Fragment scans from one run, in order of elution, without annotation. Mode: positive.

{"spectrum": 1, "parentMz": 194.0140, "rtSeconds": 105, "msms": [[194.0150,37],[169.0807,49],[168.0079,19],[167.0650,34],[166.9778,16],[166.0569,12],[165.9823,69],[140.0522,26],[138.9584,41],[122.0090,15],[115.0568,100],[110.0206,14],[109.0100,18],[108.0037,68],[107.0516,70],[92.0560,12],[80.9765,12],[77.0515,46]]}

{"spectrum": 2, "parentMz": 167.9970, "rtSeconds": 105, "msms": [[141.0752,8],[141.0585,10],[140.0588,14],[139.0562,22],[137.0099,19],[136.0234,69],[135.0146,100],[127.0586,8],[126.0228,10],[124.0248,19],[121.0879,7],[115.0563,58],[109.0153,22],[81.9907,9],[80.0542,11],[78.0417,8],[77.0423,14],[52.0301,10]]}

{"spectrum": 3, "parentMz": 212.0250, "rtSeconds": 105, "msms": [[194.0141,4],[169.9944,4],[169.0003,7],[167.9974,100],[167.0703,4],[165.9826,20],[140.0483,4],[137.0202,3],[136.0240,37],[135.0175,72],[124.0244,20],[122.0091,10],[110.0208,6],[109.0137,19],[108.0056,13],[102.0361,4],[92.0536,6],[80.0521,4]]}

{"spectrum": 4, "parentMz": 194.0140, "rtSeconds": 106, "msms": [[194.0102,25],[169.0744,37],[168.0737,20],[167.9892,15],[167.0629,49],[166.9860,16],[165.9808,100],[140.0547,27],[138.9562,21],[136.0263,54],[135.0456,12],[135.0172,13],[122.0939,13],[122.0097,25],[115.0554,24],[108.0057,47],[107.0534,32],[103.0435,16]]}

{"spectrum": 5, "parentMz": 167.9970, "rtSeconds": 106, "msms": [[167.9989,11],[137.0125,15],[136.0242,45],[135.0186,100],[134.0136,13],[130.0669,15],[124.0227,21],[114.0492,11],[109.0136,19],[108.0053,33],[107.0008,11],[92.0528,34],[90.0344,15],[89.0400,10],[80.0538,13],[78.0506,13],[77.0432,11],[75.0268,10]]}

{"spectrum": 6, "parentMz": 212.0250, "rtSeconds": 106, "msms": [[194.0146,3],[169.9935,6],[169.0012,6],[167.9977,100],[167.0650,4],[166.9901,3],[165.9820,21],[138.0248,2],[137.0164,3],[136.0251,38],[135.0168,74],[124.0240,26],[122.0097,5],[110.0213,8],[109.0137,18],[108.0062,9],[92.0521,9],[80.0514,4]]}

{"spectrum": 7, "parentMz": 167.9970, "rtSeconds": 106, "msms": [[167.9958,21],[140.0436,4],[137.0011,6],[136.0260,20],[135.0175,100],[128.0621,6],[124.0230,36],[121.0864,8],[115.0305,5],[110.0172,19],[109.0252,16],[109.0116,14],[108.0032,18],[99.0280,7],[91.0423,27],[84.0509,4],[80.0546,9],[77.0423,10]]}

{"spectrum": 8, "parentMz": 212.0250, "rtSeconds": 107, "msms": [[194.0139,6],[169.9942,6],[168.9994,10],[167.9980,100],[167.0696,4],[165.9808,21],[140.0527,4],[137.0268,4],[136.0244,40],[135.0175,67],[124.0251,28],[122.0111,7],[110.0214,9],[109.0140,18],[108.0069,9],[92.0518,10],[80.0516,5],[77.0425,3]]}

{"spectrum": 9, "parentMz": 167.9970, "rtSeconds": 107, "msms": [[167.9981,23],[140.0550,12],[136.0220,24],[135.0166,100],[127.0615,7],[124.0278,32],[121.0852,7],[117.0646,11],[116.0566,9],[115.0605,42],[109.0144,77],[104.0597,19],[96.0131,7],[92.0559,7],[85.0660,8],[84.0486,7],[81.0676,10],[77.0396,40]]}

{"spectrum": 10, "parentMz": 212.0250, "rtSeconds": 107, "msms": [[194.0099,4],[169.9959,7],[169.0014,7],[167.9979,100],[165.9809,24],[160.0267,3],[140.0527,10],[138.9720,5],[136.0246,40],[135.0172,69],[124.0258,22],[122.0083,8],[110.0205,9],[109.0147,19],[108.0060,15],[93.0564,4],[92.0532,11],[80.0529,6]]}

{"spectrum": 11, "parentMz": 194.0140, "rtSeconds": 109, "msms": [[185.0763,28],[169.0790,96],[168.1294,15],[168.0724,38],[167.0647,93],[152.0694,22],[140.0542,100],[138.9546,72],[135.0435,17],[122.0001,14],[115.0554,64],[111.0824,15],[110.0789,16],[108.0058,28],[107.0511,42],[78.9875,25],[77.0384,14],[70.0694,15]]}

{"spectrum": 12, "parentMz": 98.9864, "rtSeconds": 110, "msms": [[98.9839,13],[82.4635,3],[80.9769,100],[80.6864,2],[64.5681,2],[62.9650,13]]}

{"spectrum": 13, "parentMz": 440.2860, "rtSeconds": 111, "msms": [[257.2144,5],[255.1161,4],[225.1032,4],[218.1246,4],[186.0828,4],[185.0848,4],[185.0685,6],[184.0782,80],[167.0642,7],[166.0640,13],[164.0587,13],[146.0656,6],[125.0033,38],[110.1078,7],[104.1104,100],[98.9866,7],[91.0556,5],[86.1000,28]]}

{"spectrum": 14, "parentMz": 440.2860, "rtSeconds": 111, "msms": [[267.1430,5],[256.1313,4],[249.1135,6],[227.1288,7],[195.0564,5],[185.0737,9],[184.0782,100],[183.8159,5],[167.0652,10],[166.0715,6],[146.0630,5],[144.0849,4],[125.0033,38],[118.0681,5],[104.1106,85],[98.9839,17],[91.0560,9],[86.0995,56]]}

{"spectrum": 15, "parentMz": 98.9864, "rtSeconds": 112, "msms": [[98.9904,4],[82.9779,17],[80.9757,100]]}

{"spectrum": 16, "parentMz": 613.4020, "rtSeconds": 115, "msms": [[358.2591,18],[357.2595,100],[258.1898,7],[251.2135,4],[245.1777,6],[244.1736,33],[194.1939,5],[152.1472,6],[139.1378,3],[138.1318,52],[126.1321,3],[107.0528,36]]}

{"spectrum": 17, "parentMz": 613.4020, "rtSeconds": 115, "msms": [[603.3378,2],[358.2591,20],[357.2584,100],[258.1909,5],[251.2041,4],[245.1766,7],[244.1737,32],[230.1265,2],[229.1572,4],[194.1957,6],[152.1469,8],[147.0451,2],[139.1340,7],[138.1308,62],[107.0520,37],[96.0845,3]]}

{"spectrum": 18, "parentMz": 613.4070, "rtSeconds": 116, "msms": [[358.2603,12],[357.2607,100],[258.1895,14],[251.2113,6],[245.1772,3],[244.2463,3],[244.1735,30],[230.1143,2],[229.1613,5],[194.1994,8],[188.1149,2],[175.1082,3],[152.1449,3],[139.1348,6],[138.1316,63],[136.1164,6],[107.0521,44],[70.0696,3]]}

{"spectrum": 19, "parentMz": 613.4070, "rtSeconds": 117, "msms": [[555.3178,3],[358.2652,17],[357.2604,100],[343.2397,3],[258.1863,11],[251.2169,7],[246.1819,4],[245.1763,10],[244.1754,31],[229.1653,6],[183.1515,7],[167.0845,5],[152.1476,13],[139.1344,4],[138.1306,46],[125.0428,3],[107.0528,27],[70.0669,3]]}

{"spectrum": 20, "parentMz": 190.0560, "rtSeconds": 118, "msms": [[162.0584,17],[145.0520,7],[144.0481,85],[117.0571,5],[116.0526,100],[101.0426,3],[90.0436,6],[89.0420,85]]}

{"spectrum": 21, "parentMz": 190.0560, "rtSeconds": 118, "msms": [[162.0588,15],[145.0524,7],[144.0484,91],[117.0558,7],[116.0528,100],[90.0424,5],[89.0417,93]]}

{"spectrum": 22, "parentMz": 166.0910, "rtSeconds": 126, "msms": [[140.0561,12],[120.0861,100],[119.0756,14],[118.0722,23],[115.0588,21],[113.0434,8],[112.9706,17],[104.0563,14],[103.0580,99],[95.0661,9],[93.0730,30],[91.0575,50],[89.0412,11],[83.9396,9],[78.0487,9],[77.0415,87],[75.0263,8],[67.0552,16]]}

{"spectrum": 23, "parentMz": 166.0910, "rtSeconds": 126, "msms": [[154.0792,4],[142.0690,6],[140.0456,4],[128.0662,7],[121.0952,11],[120.0838,71],[115.0574,6],[112.0101,4],[103.0567,100],[96.9643,4],[93.0815,6],[93.0706,4],[91.0579,13],[83.9301,4],[79.0577,12],[78.0610,7],[77.0978,5],[77.0419,55]]}

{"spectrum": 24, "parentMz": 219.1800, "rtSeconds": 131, "msms": [[204.1490,14],[203.1479,100],[173.1013,17],[161.1384,14],[161.0999,15],[147.1200,13],[145.1054,48],[133.1045,33],[131.0798,11],[129.0726,25],[121.1063,21],[120.9576,24],[120.0957,15],[119.0891,39],[117.0728,17],[115.0548,19],[105.0739,40],[103.0559,20]]}

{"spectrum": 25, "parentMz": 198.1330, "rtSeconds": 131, "msms": [[181.0742,13],[169.0717,6],[165.0730,8],[158.9627,4],[157.9643,8],[156.9695,13],[143.0753,4],[142.0548,4],[139.9541,7],[138.9545,48],[120.9483,17],[116.9807,5],[92.9436,4],[91.0583,100],[78.9860,4],[73.9379,7],[72.0477,4],[65.0434,7]]}

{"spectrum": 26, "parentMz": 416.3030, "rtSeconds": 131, "msms": [[220.1825,16],[219.1791,100],[204.1513,5],[203.1478,40],[161.1355,2],[121.1040,2],[91.0577,4]]}

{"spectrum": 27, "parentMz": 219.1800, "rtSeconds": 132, "msms": [[204.1570,34],[203.1489,73],[161.1362,33],[155.0865,21],[147.1209,25],[147.0855,24],[145.1067,42],[133.1051,52],[131.0875,32],[130.0787,34],[129.0700,75],[121.1105,18],[119.0880,57],[117.0707,20],[116.0636,21],[105.0730,93],[91.0569,100],[77.0404,25]]}

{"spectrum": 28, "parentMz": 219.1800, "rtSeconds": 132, "msms": [[219.1761,21],[203.1470,100],[187.1152,17],[173.0989,16],[161.1384,30],[147.1195,24],[147.0833,19],[145.1040,43],[141.0717,25],[133.1037,39],[131.0869,45],[128.0615,37],[121.1052,23],[121.0922,17],[119.0895,40],[115.0589,35],[105.0730,76],[91.0579,41]]}

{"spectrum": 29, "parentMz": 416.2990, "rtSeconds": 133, "msms": [[220.1827,14],[219.1790,100],[204.1512,4],[203.1476,37],[121.1058,2],[91.0575,3]]}

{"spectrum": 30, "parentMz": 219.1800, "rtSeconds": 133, "msms": [[203.1491,85],[189.1306,29],[175.1504,18],[173.0949,30],[170.1140,19],[155.0874,23],[147.0870,22],[143.0920,20],[141.0742,18],[135.1180,18],[133.1044,23],[131.0873,25],[121.1019,25],[109.0640,22],[105.0747,100],[91.0569,42],[79.0571,22],[77.0415,24]]}

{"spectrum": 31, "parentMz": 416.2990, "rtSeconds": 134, "msms": [[220.1839,14],[219.1792,100],[204.1525,5],[203.1478,32],[121.1019,2],[91.0560,3]]}

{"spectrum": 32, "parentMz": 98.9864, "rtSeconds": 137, "msms": [[80.9777,100],[62.9708,5],[62.9647,27]]}

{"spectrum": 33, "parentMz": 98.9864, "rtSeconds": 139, "msms": [[98.9882,4],[80.9766,100],[64.9808,12],[62.9666,65]]}

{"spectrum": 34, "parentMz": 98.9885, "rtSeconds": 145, "msms": [[98.9863,4],[81.1159,11],[80.9765,100],[62.9673,10]]}

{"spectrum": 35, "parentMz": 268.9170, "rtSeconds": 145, "msms": [[245.0961,5],[198.9315,6],[180.0963,6],[180.0784,5],[173.9335,9],[169.0775,6],[167.0664,100],[160.0792,11],[149.0921,7],[148.0881,5],[141.0571,5],[140.0501,79],[119.0854,8],[117.0636,5],[108.0697,5],[107.0546,6],[95.0875,6],[72.0468,5]]}

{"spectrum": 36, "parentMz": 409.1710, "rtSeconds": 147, "msms": [[409.1674,100],[356.8815,15],[339.8643,11],[338.8605,21],[321.0823,4],[289.8431,6],[288.9087,5],[279.1397,10],[278.8900,7],[276.8960,12],[270.8537,6],[261.1391,7],[261.1208,8],[258.8843,8],[193.0763,4],[165.0707,6],[140.1478,5],[106.0725,4]]}

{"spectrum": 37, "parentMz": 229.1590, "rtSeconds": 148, "msms": [[193.2197,31],[187.1171,32],[182.0921,59],[173.1011,38],[170.0679,32],[168.0833,31],[144.0840,77],[141.0766,34],[141.0665,32],[140.0490,32],[124.0864,42],[118.0666,35],[115.0572,100],[77.0438,31],[70.0677,39]]}

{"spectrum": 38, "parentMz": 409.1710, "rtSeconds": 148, "msms": [[409.1673,100],[356.8577,5],[340.8525,7],[338.8591,36],[289.1118,10],[279.8706,8],[279.1358,5],[278.8980,6],[258.9207,6],[231.1215,7],[209.1058,5],[164.0653,8],[154.1615,7],[148.0621,7],[130.0675,13],[111.9978,5],[108.0400,7],[78.0472,4]]}

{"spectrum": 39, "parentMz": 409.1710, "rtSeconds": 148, "msms": [[409.1675,100],[356.8640,11],[340.8602,3],[339.8625,2],[338.8557,15],[308.1201,2],[279.1377,2],[278.8894,5],[261.1167,2],[233.1356,3],[194.1945,3],[167.0613,5],[165.0601,2],[145.0579,3],[144.0831,2],[144.0483,4],[135.0549,7],[131.0679,2]]}

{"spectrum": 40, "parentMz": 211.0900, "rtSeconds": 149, "msms": [[211.0923,14],[194.0854,7],[193.0794,59],[192.0658,15],[170.0839,19],[169.0805,100],[168.0716,40],[167.0661,35],[166.0625,18],[142.0686,15],[141.0561,22],[140.0542,46],[139.0551,11],[120.0492,5],[115.0575,90],[114.0470,6],[108.0546,7],[91.0608,6]]}

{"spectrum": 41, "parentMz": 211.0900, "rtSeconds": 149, "msms": [[194.0827,5],[193.0798,60],[192.0717,20],[170.0825,17],[169.1080,4],[169.0796,100],[168.0733,28],[167.0830,3],[167.0627,32],[166.0686,10],[165.0612,3],[158.1139,3],[142.0648,5],[140.0545,37],[139.0617,4],[130.0649,4],[115.0585,56],[113.0404,3]]}

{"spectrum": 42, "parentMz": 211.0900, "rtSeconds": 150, "msms": [[194.0844,7],[193.0766,36],[192.0825,9],[192.0758,7],[192.0661,15],[191.0648,7],[170.0813,12],[169.0816,100],[168.0732,28],[167.0993,7],[167.0650,49],[166.0743,9],[154.0709,8],[142.0672,14],[140.0526,69],[139.0557,11],[116.0594,10],[115.0567,72]]}

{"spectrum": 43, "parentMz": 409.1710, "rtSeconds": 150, "msms": [[409.1665,100],[356.8616,11],[338.8851,2],[338.8622,2],[332.7781,1],[320.1375,1],[296.8974,1],[279.1349,2],[276.9094,1],[232.1577,1],[217.0743,2],[209.1644,1],[205.1353,1],[176.1448,1],[165.0758,1],[164.0586,2],[105.0722,1],[83.0923,1]]}

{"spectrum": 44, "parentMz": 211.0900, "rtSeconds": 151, "msms": [[193.0824,41],[192.0754,10],[182.0619,4],[170.0796,6],[169.0806,100],[168.0777,11],[167.0662,30],[166.0608,14],[164.0484,6],[157.0918,5],[143.0682,8],[142.9014,4],[142.0684,7],[141.0563,4],[140.0518,45],[130.0667,8],[116.0602,9],[115.0574,49]]}

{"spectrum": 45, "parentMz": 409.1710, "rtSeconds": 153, "msms": [[409.1674,100],[401.3433,5],[358.8611,17],[356.8710,6],[356.8502,12],[338.8583,8],[338.8322,6],[309.8388,18],[296.1197,6],[291.1300,5],[289.1122,11],[173.0797,6],[165.0671,10],[164.0645,7],[144.0884,7],[144.0440,5],[120.0854,5],[119.0910,8]]}

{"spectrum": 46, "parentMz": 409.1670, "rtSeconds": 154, "msms": [[409.1656,100],[364.0779,6],[357.8703,12],[356.8996,7],[356.8675,50],[338.8552,64],[322.1242,6],[279.1162,8],[238.1828,9],[238.1664,9],[219.0538,8],[198.1234,10],[185.1201,15],[166.1346,6],[162.1530,6],[158.9519,6],[144.0688,8],[135.0587,9]]}

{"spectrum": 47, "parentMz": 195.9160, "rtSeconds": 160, "msms": [[156.9658,52],[155.0695,13],[154.0703,22],[152.0673,13],[142.0676,10],[139.9512,11],[138.9565,100],[133.0863,10],[129.0793,28],[128.0595,10],[120.9424,19],[118.9516,11],[115.0578,16],[106.9420,23],[102.0512,12],[78.9846,38],[77.0384,12],[72.9404,10]]}

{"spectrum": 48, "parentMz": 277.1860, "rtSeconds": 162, "msms": [[236.1807,12],[235.1724,92],[217.1635,5],[179.1107,100],[177.0954,5],[163.0780,8],[159.0865,7],[151.9240,8],[150.9195,5],[149.9069,6],[135.0805,4],[133.9153,12],[133.0690,4],[132.9098,10],[129.0691,5],[123.0479,11],[119.0900,7],[105.0723,6]]}

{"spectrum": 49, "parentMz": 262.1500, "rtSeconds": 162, "msms": [[262.1500,24],[248.1237,4],[247.1234,26],[246.1177,100],[232.1023,19],[206.0870,3],[205.0776,2],[203.1330,16],[202.1266,4],[188.1087,5],[187.1021,13],[186.0959,11],[172.0797,3],[147.0722,3],[146.0986,9],[145.0899,3],[145.0689,4],[117.0741,4]]}

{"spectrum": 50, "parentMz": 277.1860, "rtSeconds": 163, "msms": [[236.1793,8],[235.1735,100],[219.1390,8],[217.1680,6],[180.1134,6],[179.1108,79],[168.0998,5],[167.9234,6],[163.0785,10],[159.0834,11],[150.9187,9],[149.9132,7],[133.9132,11],[132.9084,9],[131.0895,8],[129.0713,6],[123.0475,7],[91.0576,8]]}

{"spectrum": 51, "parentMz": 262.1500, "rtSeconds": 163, "msms": [[262.1493,29],[247.1238,32],[246.1172,100],[232.0998,10],[206.0883,5],[205.0759,5],[204.1378,3],[203.1368,13],[202.1270,6],[188.1075,6],[187.1038,18],[186.0952,13],[172.0794,5],[169.0733,2],[160.1161,3],[146.0971,3],[145.0933,4],[117.0734,4]]}

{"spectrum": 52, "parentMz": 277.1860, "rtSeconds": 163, "msms": [[236.1770,13],[235.1741,100],[219.1414,12],[217.1625,10],[180.1148,14],[179.1106,100],[163.0803,8],[159.0822,4],[150.9149,4],[149.9122,7],[142.0817,4],[133.9143,6],[132.9095,4],[131.0917,7],[129.0732,4],[123.0471,11],[107.0536,4],[105.0707,4]]}

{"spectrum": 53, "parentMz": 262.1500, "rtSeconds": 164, "msms": [[262.1491,29],[248.1289,5],[247.1238,38],[246.1168,100],[232.1022,13],[206.0842,4],[205.0760,2],[203.1341,18],[202.1281,4],[188.1094,2],[187.1017,16],[186.0952,11],[173.0861,5],[146.1011,6],[145.0688,4],[117.0700,2]]}

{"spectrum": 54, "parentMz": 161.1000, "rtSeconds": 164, "msms": [[146.0762,35],[145.0687,46],[133.1050,6],[132.0581,11],[131.0523,100],[129.0698,8],[128.0663,28],[127.0569,40],[121.0684,42],[118.0790,6],[117.0715,30],[116.0636,7],[115.0576,34],[105.0730,44],[103.0576,42],[93.0705,9],[91.0583,38],[77.0414,55]]}

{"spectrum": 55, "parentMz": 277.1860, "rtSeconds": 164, "msms": [[236.1772,8],[235.1753,91],[219.1425,11],[217.1636,9],[180.1136,9],[179.1110,100],[167.9224,4],[163.0789,6],[157.1035,4],[133.9149,4],[131.0871,8],[129.0748,6],[123.0461,10],[119.0901,3],[117.0725,4],[107.0535,7],[105.0726,6],[91.0586,4]]}

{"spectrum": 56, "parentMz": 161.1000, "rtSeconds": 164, "msms": [[146.0755,51],[145.0690,60],[133.1006,7],[132.0579,11],[131.0524,100],[129.0694,10],[128.0658,37],[127.0578,35],[121.0681,49],[117.0711,29],[116.0638,10],[115.0576,47],[105.0732,48],[104.0613,9],[103.0576,48],[91.0578,59],[79.0574,8],[77.0420,38]]}

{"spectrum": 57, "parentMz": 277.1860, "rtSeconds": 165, "msms": [[236.1773,15],[235.1732,100],[219.1422,9],[217.1646,6],[189.1302,3],[180.1145,7],[179.1105,88],[177.0913,3],[163.0777,8],[159.0848,5],[149.9119,3],[147.0831,3],[132.9069,3],[131.0911,4],[129.0708,3],[123.0458,6],[117.0702,4],[115.0588,3]]}

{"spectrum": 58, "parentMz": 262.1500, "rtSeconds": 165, "msms": [[262.1491,26],[248.1235,4],[247.1237,32],[246.1173,100],[232.1026,14],[206.0835,3],[205.0779,3],[203.1352,12],[202.1265,4],[188.1080,3],[187.1034,12],[186.0957,12],[146.0994,7],[145.0909,2],[145.0680,3],[115.0596,2]]}

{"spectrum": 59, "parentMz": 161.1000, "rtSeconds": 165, "msms": [[161.1004,6],[146.0750,43],[145.0682,54],[132.0568,16],[131.0524,100],[129.0692,6],[128.0658,28],[127.0575,31],[121.0678,62],[117.0731,38],[116.0652,6],[115.0573,40],[105.0733,61],[103.0580,54],[93.0746,9],[91.0573,50],[79.0583,10],[77.0416,40]]}

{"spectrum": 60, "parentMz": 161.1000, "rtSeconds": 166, "msms": [[161.0997,7],[146.0761,50],[145.0684,56],[132.0571,15],[131.0529,100],[128.0653,34],[127.0570,35],[122.0765,8],[121.0676,46],[117.0729,34],[116.0646,13],[115.0575,46],[105.0731,47],[103.0577,34],[102.0512,9],[91.0583,45],[79.0575,9],[77.0412,42]]}

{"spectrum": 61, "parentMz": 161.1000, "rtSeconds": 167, "msms": [[161.0999,8],[146.0756,38],[145.0690,47],[132.0574,8],[131.0529,100],[128.0650,38],[127.0568,31],[121.0674,54],[117.0733,30],[116.0632,8],[115.0578,29],[106.0762,8],[105.0726,44],[103.0578,53],[93.0732,7],[91.0572,39],[78.0460,9],[77.0416,34]]}

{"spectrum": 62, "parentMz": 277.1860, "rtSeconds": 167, "msms": [[236.1797,14],[235.1742,96],[219.1430,14],[217.1641,9],[180.1166,8],[179.1105,100],[167.9186,4],[163.0787,10],[159.0857,4],[157.1033,6],[149.9122,4],[133.9123,5],[132.9090,4],[131.0872,8],[123.0469,7],[107.0538,4],[105.0731,5],[91.0562,7]]}

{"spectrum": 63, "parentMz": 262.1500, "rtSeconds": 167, "msms": [[262.1500,31],[248.1249,5],[247.1241,27],[246.1181,100],[233.1086,3],[232.1025,12],[206.0843,3],[203.1348,14],[202.1259,6],[188.1105,4],[187.1030,15],[186.0948,12],[172.0809,5],[146.0984,3],[146.0688,3],[145.0904,2],[145.0692,3]]}

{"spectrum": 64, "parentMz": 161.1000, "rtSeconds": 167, "msms": [[146.0745,42],[145.0677,45],[133.1040,8],[132.0570,17],[131.0521,100],[128.0652,36],[127.0584,38],[121.0698,48],[117.0730,36],[115.0561,47],[106.0757,10],[105.0735,62],[103.0570,64],[102.0502,14],[93.0728,8],[91.0566,49],[79.0565,11],[77.0417,46]]}

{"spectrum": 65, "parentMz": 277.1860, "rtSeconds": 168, "msms": [[236.1747,11],[235.1732,93],[219.1428,12],[218.1629,5],[217.1629,7],[180.1142,9],[179.1103,100],[163.0807,12],[151.9249,5],[150.9171,6],[149.9091,12],[133.9134,9],[132.9065,12],[131.0879,6],[129.0730,4],[123.0457,9],[117.0753,9],[107.0515,4]]}

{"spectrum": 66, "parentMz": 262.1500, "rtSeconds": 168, "msms": [[262.1491,36],[248.1220,4],[247.1247,35],[246.1176,100],[232.1004,18],[206.0901,5],[204.1357,3],[203.1358,23],[202.1310,5],[188.1070,5],[187.1040,13],[186.0970,12],[173.0846,7],[172.0807,4],[160.0813,4],[146.0988,5],[146.0713,4],[91.0575,7]]}

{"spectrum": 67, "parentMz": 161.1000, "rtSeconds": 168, "msms": [[147.0811,13],[146.0706,52],[145.0698,65],[133.1057,13],[132.0542,21],[131.0537,100],[128.0661,19],[127.0574,36],[121.0689,53],[118.0773,13],[117.0738,23],[116.0619,34],[115.0548,36],[105.0729,68],[103.0565,97],[102.0483,18],[91.0572,70],[77.0426,52]]}

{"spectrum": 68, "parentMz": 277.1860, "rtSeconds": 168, "msms": [[236.1750,30],[235.1731,100],[219.1435,18],[217.1591,14],[200.9121,9],[180.1170,10],[179.1104,98],[167.9209,19],[163.0771,10],[151.9243,13],[150.9160,23],[149.9115,10],[142.0754,9],[133.9148,24],[132.9087,33],[131.0909,12],[129.0720,19],[91.0543,17]]}

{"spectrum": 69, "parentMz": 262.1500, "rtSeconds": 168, "msms": [[262.1490,26],[248.1278,10],[247.1244,25],[246.1176,100],[233.1031,4],[232.1026,14],[205.0773,5],[204.1376,4],[203.1343,18],[202.1231,3],[188.1135,5],[187.1039,16],[186.0969,12],[175.0922,4],[173.0865,6],[146.1028,4],[145.0681,5],[128.0663,2]]}

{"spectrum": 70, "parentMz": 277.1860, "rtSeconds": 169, "msms": [[235.1782,82],[219.1389,11],[218.9216,15],[217.1594,11],[201.0522,18],[179.1073,100],[169.9106,20],[167.9223,15],[167.9104,12],[159.0770,13],[151.9239,20],[150.9136,26],[149.9106,25],[133.9176,44],[132.9104,52],[131.0900,10],[123.0484,10],[115.0604,12]]}

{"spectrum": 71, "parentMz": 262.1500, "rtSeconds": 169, "msms": [[262.1481,21],[247.1234,17],[246.1166,100],[233.1037,4],[232.1021,20],[206.0883,8],[204.1304,4],[203.1398,7],[202.1223,4],[187.1024,16],[186.0958,18],[160.1160,5],[146.1017,6],[143.0848,4],[133.1044,3],[132.9074,7],[107.0530,3],[91.0508,3]]}

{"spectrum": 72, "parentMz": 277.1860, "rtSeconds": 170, "msms": [[236.1722,24],[235.1712,55],[218.9247,29],[217.1696,13],[198.9352,25],[195.9207,19],[179.1129,54],[169.9278,21],[167.9221,15],[151.9279,41],[150.9137,15],[149.9129,47],[141.0700,24],[135.0773,14],[133.9168,100],[132.9062,59],[121.0702,12],[117.0735,13]]}

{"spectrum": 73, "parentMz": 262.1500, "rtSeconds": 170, "msms": [[262.1504,41],[247.1717,10],[247.1244,60],[246.1167,100],[232.1053,20],[205.0736,13],[203.1344,47],[186.0972,22],[172.0795,19],[146.1027,12],[145.0884,10],[143.0641,15],[127.0587,10],[120.0877,16],[118.9254,10],[116.0668,9],[105.0438,12],[94.0690,17]]}

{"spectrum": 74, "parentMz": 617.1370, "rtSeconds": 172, "msms": [[552.7369,42],[457.2904,23],[386.1024,14],[342.1838,12],[307.2535,12],[307.1867,11],[299.0556,12],[295.0630,12],[280.2509,16],[279.2510,53],[245.1362,17],[237.0793,100],[229.1160,12],[216.0368,15],[193.0556,65],[181.0967,19],[180.1759,23],[120.0827,11]]}
